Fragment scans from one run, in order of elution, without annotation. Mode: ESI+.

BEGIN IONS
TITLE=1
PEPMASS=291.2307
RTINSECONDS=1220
99.045 73
99.083 15
151.113 32
163.109 19
171.116 33
219.093 20
231.149 18
245.160 17
245.185 31
249.186 29
255.166 20
263.188 25
273.186 90
273.217 100
END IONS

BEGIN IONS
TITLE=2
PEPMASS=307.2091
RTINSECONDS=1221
91.053 4
149.078 3
159.116 3
187.093 5
203.137 3
217.142 100
219.157 78
231.156 4
245.174 19
247.188 24
265.197 46
289.179 3
289.224 4
307.210 82
END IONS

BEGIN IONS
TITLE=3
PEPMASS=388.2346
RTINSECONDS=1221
113.060 4
201.005 15
243.190 16
255.160 12
266.986 4
267.009 13
277.198 13
314.149 5
328.194 14
342.204 14
352.184 10
355.071 100
370.255 10
END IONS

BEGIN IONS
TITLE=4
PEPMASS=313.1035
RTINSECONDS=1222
121.101 3
125.097 2
139.113 58
151.113 4
161.134 3
165.128 3
171.101 4
181.124 4
231.213 4
241.197 4
249.224 6
259.208 9
277.219 100
295.230 75
END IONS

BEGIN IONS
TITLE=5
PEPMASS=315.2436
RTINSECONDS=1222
121.100 6
139.111 24
140.114 16
141.118 13
233.225 13
241.210 11
261.224 5
277.210 21
277.228 10
279.226 100
295.218 9
295.234 5
297.187 11
297.233 88
END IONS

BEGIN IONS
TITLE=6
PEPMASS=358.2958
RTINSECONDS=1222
121.105 4
243.101 6
277.219 42
295.225 12
295.247 25
313.258 19
316.223 26
317.108 6
322.190 6
340.190 100
END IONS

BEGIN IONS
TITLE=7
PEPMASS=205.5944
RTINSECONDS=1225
109.103 13
125.049 14
134.046 20
143.053 18
144.090 12
145.090 12
154.017 28
167.030 21
167.041 23
167.091 50
176.099 100
183.099 27
185.100 21
197.011 26
END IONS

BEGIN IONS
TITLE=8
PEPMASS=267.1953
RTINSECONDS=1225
98.986 16
147.080 10
189.128 9
209.096 11
218.146 8
219.141 100
220.167 7
221.084 10
221.156 73
221.183 9
239.177 13
247.176 20
249.172 17
249.195 25
END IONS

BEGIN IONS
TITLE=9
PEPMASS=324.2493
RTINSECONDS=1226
123.117 16
223.086 12
259.201 20
271.216 18
277.217 64
278.221 18
288.200 14
288.229 14
289.221 29
295.226 100
306.207 23
315.213 22
317.198 44
324.252 50
END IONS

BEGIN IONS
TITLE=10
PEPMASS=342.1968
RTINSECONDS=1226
169.027 30
277.216 21
278.210 21
279.235 25
289.217 42
295.218 19
296.203 25
301.178 100
307.221 17
307.262 23
324.028 30
324.261 17
324.284 32
325.235 30
END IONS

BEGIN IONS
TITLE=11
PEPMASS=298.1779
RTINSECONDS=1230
252.205 3
253.126 3
263.200 3
266.018 7
280.157 3
280.233 6
281.049 7
281.182 5
281.218 5
282.053 100
END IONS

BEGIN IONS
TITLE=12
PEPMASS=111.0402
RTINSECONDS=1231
55.058 5
57.071 3
69.071 40
69.082 5
70.017 1
79.001 2
93.071 6
111.043 100
END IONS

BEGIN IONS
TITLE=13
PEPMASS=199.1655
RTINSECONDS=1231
69.071 24
71.051 6
83.083 7
111.041 22
111.118 100
141.039 11
153.051 7
157.056 6
157.064 12
157.973 6
163.146 5
169.085 6
181.100 9
181.156 13
END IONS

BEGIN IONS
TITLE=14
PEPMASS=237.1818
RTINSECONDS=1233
91.054 3
135.064 2
149.076 3
159.118 3
175.149 7
191.177 3
201.167 8
217.141 74
219.159 100
237.179 14
END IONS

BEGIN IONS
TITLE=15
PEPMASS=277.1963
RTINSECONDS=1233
75.026 8
105.035 4
117.073 35
135.060 6
137.059 4
175.105 4
207.132 4
217.097 4
217.141 100
219.041 4
219.152 21
219.164 19
259.169 4
259.211 5
END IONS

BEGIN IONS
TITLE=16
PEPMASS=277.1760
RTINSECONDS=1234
93.038 3
105.034 5
117.073 30
156.141 4
188.989 3
217.142 100
219.158 49
221.123 3
231.172 4
231.192 3
237.165 3
259.172 4
259.221 13
277.178 23
END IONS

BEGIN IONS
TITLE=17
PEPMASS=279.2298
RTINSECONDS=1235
149.024 100
201.045 2
205.085 10
217.142 3
219.155 6
221.152 3
261.225 3
279.232 27
END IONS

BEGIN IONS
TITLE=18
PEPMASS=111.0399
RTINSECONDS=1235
69.072 27
69.993 3
83.053 4
111.042 100
END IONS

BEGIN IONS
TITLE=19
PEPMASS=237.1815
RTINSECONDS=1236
91.054 3
131.086 2
135.059 2
149.075 3
175.147 6
191.179 4
201.162 8
217.142 78
219.158 100
END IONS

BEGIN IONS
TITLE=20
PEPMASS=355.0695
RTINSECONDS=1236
119.085 12
145.102 5
151.112 6
173.097 9
185.099 7
207.101 10
242.210 7
256.228 5
267.002 38
281.045 6
297.202 18
337.184 6
337.216 7
355.072 100
END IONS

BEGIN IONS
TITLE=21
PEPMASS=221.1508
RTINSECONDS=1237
57.073 2
105.033 3
111.082 5
135.119 2
137.100 3
153.089 6
161.094 3
165.091 21
175.148 11
193.161 23
203.142 7
206.157 6
219.133 11
221.151 100
END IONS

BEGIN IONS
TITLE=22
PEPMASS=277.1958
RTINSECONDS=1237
117.072 30
149.080 6
156.144 4
159.116 5
173.015 5
185.131 5
185.184 4
187.099 6
217.141 100
219.156 41
231.180 4
241.201 6
259.167 5
259.221 14
END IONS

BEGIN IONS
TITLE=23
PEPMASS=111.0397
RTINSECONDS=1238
55.057 14
69.072 100
69.993 5
82.998 9
83.084 14
90.037 3
93.070 21
END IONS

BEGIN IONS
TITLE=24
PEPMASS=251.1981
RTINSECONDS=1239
99.081 9
135.117 15
139.040 23
149.023 76
177.057 36
178.044 5
191.179 10
205.085 12
219.160 7
219.172 11
223.151 13
233.131 9
233.189 7
251.201 100
END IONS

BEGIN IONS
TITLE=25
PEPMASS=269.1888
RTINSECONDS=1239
99.080 9
119.082 5
135.119 20
141.130 5
147.120 5
155.108 37
205.186 5
207.045 6
215.188 7
223.068 9
223.201 14
233.145 6
233.193 16
251.202 100
END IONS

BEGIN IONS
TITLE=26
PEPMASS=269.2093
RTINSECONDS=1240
71.089 4
135.105 4
135.118 2
137.100 4
155.106 10
205.193 5
215.183 3
223.205 5
233.189 4
241.204 2
251.162 3
251.203 31
251.233 3
269.209 100
END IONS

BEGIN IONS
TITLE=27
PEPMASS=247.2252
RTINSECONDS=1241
57.072 17
71.087 26
119.084 10
149.134 14
158.977 17
159.117 10
163.106 10
187.147 10
188.983 11
191.138 10
229.064 9
229.107 13
229.195 29
245.175 100
END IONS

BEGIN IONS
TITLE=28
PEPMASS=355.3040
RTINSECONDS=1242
60.058 39
73.049 11
157.097 11
256.232 12
266.999 100
285.010 12
297.131 13
297.206 12
299.138 30
309.186 21
310.196 12
337.226 17
337.255 12
355.300 18
END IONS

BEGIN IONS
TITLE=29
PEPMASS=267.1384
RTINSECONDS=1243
98.985 39
105.033 12
145.103 10
155.048 32
211.111 27
211.126 10
219.144 100
220.161 10
221.157 73
225.128 7
247.171 36
249.130 29
249.189 28
267.141 90
END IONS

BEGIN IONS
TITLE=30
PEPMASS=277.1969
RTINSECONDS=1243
75.027 5
91.055 8
93.034 3
105.040 4
117.073 29
159.116 3
217.142 100
219.047 4
219.157 61
231.174 25
237.156 3
259.166 21
259.202 7
277.195 29
END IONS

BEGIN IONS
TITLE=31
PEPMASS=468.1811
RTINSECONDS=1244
299.076 77
323.297 2
421.184 90
422.256 2
423.175 2
427.014 2
450.188 2
468.186 100
END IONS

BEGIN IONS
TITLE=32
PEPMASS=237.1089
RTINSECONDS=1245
57.072 3
91.054 3
125.059 3
149.080 2
181.051 3
209.118 4
217.141 81
219.157 100
237.113 14
END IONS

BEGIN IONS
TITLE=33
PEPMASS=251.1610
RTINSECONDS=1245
105.033 5
121.028 11
139.037 28
149.023 21
162.096 9
163.102 15
177.051 14
195.066 7
209.158 6
217.143 13
219.157 11
233.099 5
233.197 4
251.165 100
END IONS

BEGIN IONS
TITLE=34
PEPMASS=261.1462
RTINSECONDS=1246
105.035 26
131.052 9
173.012 31
173.100 29
203.060 10
215.146 22
217.136 14
217.154 7
218.143 100
219.175 12
220.157 58
233.774 12
243.137 9
261.148 55
END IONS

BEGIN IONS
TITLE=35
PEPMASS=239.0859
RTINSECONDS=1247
105.035 6
133.069 9
143.051 7
151.040 6
161.059 80
193.043 33
193.104 24
197.077 31
219.139 100
221.095 47
221.112 9
221.157 97
221.178 17
221.190 7
END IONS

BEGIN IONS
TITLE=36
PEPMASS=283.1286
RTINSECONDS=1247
213.136 6
217.137 8
219.155 34
223.162 4
225.058 7
227.177 5
237.158 7
237.184 4
241.158 4
247.195 4
247.210 5
265.137 6
265.217 18
283.131 100
END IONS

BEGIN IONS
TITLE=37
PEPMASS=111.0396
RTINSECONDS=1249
55.056 5
67.060 4
69.072 50
69.993 15
83.996 2
93.068 7
111.043 100
END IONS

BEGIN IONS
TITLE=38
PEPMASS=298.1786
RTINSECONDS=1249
137.129 2
161.091 4
208.027 2
241.129 3
242.142 11
253.124 15
262.190 3
280.242 4
281.035 2
281.156 5
281.217 4
282.053 100
END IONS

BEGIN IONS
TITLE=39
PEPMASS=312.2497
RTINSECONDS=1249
147.114 12
211.101 12
248.206 30
249.182 17
249.190 35
253.116 10
259.201 12
267.169 22
271.273 39
276.192 24
277.217 80
284.228 11
294.221 100
295.182 11
END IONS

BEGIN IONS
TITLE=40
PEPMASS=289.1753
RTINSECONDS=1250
171.121 2
201.088 100
259.130 13
271.177 5
271.204 6
END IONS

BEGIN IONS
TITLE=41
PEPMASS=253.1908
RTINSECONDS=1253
105.036 11
115.059 8
133.066 12
147.121 7
159.116 5
161.061 100
171.116 5
175.075 10
175.085 8
197.137 10
211.144 10
217.204 6
225.161 4
235.111 45
END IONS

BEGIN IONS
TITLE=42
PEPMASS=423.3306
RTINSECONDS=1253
73.069 8
89.062 39
133.088 87
141.172 10
177.111 61
195.125 10
229.207 11
229.225 8
239.141 8
283.176 28
317.183 10
335.198 33
379.305 44
423.327 100
END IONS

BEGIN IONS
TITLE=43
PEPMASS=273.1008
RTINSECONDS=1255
159.117 3
167.060 7
173.132 2
185.132 4
185.147 4
195.048 3
199.157 3
217.158 3
227.184 6
235.116 3
243.199 2
255.175 6
255.204 19
273.104 100
END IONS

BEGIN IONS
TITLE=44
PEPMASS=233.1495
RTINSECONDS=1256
105.035 5
128.948 7
140.984 5
141.963 5
146.001 5
158.975 5
163.079 4
186.996 9
187.024 4
192.004 4
205.161 6
215.032 5
215.145 20
233.151 100
END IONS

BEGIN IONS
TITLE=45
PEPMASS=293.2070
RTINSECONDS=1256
99.081 2
125.092 1
133.104 2
135.116 2
141.093 2
173.126 2
177.125 3
237.108 5
247.203 2
247.225 1
257.191 4
275.123 1
275.195 19
293.208 100
END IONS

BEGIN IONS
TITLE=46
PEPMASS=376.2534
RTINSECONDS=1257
219.169 9
253.194 9
254.201 5
270.000 19
271.208 13
300.206 10
313.217 28
317.187 31
318.158 10
323.025 46
335.217 85
342.031 11
358.243 14
376.258 100
END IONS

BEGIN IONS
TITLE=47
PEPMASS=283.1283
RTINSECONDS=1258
134.061 14
171.083 16
173.130 11
177.160 12
207.120 100
217.147 10
219.160 12
234.160 11
236.995 9
237.161 10
247.147 39
265.127 9
265.159 77
265.213 16
END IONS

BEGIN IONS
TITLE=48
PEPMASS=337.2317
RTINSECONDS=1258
177.168 1
197.154 1
223.169 1
235.167 2
259.199 2
291.075 1
291.179 2
291.195 1
299.190 1
301.219 2
319.229 6
319.249 2
322.099 1
337.234 100
END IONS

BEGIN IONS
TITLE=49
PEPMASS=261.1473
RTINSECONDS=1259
105.035 27
111.117 8
145.065 39
157.101 6
173.009 16
187.147 7
215.143 11
217.151 6
218.145 100
219.159 10
220.161 72
243.139 34
243.206 8
261.147 34
END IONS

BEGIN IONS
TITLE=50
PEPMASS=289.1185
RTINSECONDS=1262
151.111 3
156.139 8
189.089 6
201.089 22
215.140 8
235.152 3
253.160 4
254.223 4
259.130 5
271.157 4
271.171 4
271.202 11
271.238 3
289.121 100
END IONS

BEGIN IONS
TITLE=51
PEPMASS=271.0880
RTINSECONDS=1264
157.096 6
161.136 7
207.116 9
217.194 16
225.164 6
225.221 6
229.215 12
235.112 42
235.204 15
243.208 7
253.079 10
253.154 8
253.208 100
271.090 46
END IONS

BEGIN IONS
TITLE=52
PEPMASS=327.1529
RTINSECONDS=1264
98.986 17
143.074 17
174.989 50
187.143 13
207.039 35
209.145 14
219.139 32
225.112 22
239.164 100
263.245 31
281.125 16
291.197 51
309.178 59
309.243 58
END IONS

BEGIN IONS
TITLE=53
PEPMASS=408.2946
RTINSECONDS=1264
73.030 16
113.063 60
131.071 39
189.113 54
217.143 24
247.148 17
275.185 47
331.210 15
333.230 24
349.160 9
362.137 31
367.173 34
390.316 15
391.272 100
END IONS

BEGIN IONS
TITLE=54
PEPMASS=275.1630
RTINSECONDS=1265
69.073 17
125.139 7
158.970 8
160.988 6
187.079 8
187.139 6
188.011 6
217.163 19
229.160 14
247.178 8
257.147 9
257.164 11
257.195 7
275.163 100
END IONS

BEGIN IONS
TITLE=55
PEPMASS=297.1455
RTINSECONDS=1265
233.228 3
239.157 3
239.169 3
265.021 6
279.151 3
279.232 12
281.052 100
297.148 18
END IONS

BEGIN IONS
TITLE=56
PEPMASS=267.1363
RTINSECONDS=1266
133.067 12
147.079 59
207.117 32
218.150 10
219.141 100
221.088 7
221.154 82
225.103 6
247.174 32
249.127 20
249.146 6
249.190 19
249.221 7
267.140 72
END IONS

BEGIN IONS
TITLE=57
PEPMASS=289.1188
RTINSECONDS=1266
143.003 2
173.012 3
201.090 18
202.095 3
215.138 3
225.160 3
243.139 5
243.179 2
243.226 2
253.169 2
253.193 4
271.205 14
271.253 2
289.122 100
END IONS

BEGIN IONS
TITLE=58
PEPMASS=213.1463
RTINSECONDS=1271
97.100 26
101.060 22
111.116 97
139.110 38
157.100 34
157.120 81
167.073 24
167.132 24
177.165 49
185.121 100
185.152 99
195.104 29
195.137 27
204.102 24
END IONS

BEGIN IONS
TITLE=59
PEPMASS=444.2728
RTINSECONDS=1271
107.084 7
119.084 100
120.084 6
135.080 84
185.128 12
214.128 10
265.148 58
279.128 8
356.133 6
399.208 62
399.227 37
426.217 3
426.271 35
444.277 5
END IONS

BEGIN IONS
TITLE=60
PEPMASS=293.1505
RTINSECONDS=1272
173.138 4
181.048 7
191.105 7
195.110 4
209.120 24
219.098 9
219.121 5
219.163 4
224.082 7
230.170 4
237.114 100
257.194 4
265.188 5
275.204 13
END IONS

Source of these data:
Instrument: TripleTOF 5600
Study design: Aspergillus sydowii was grown at optimal (1 M) and saturated (5.13 M) NaCl to study the metabolome under hypersaline stress. Culture supernatants were compared with their matching salt media controls without the fungus.
Run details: method: TripleTOF 5600+ positive, Phenyl-Hexyl nanoLC; treatment: 1 M NaCl (optimal); material: culture medium; run type: medium control
Project: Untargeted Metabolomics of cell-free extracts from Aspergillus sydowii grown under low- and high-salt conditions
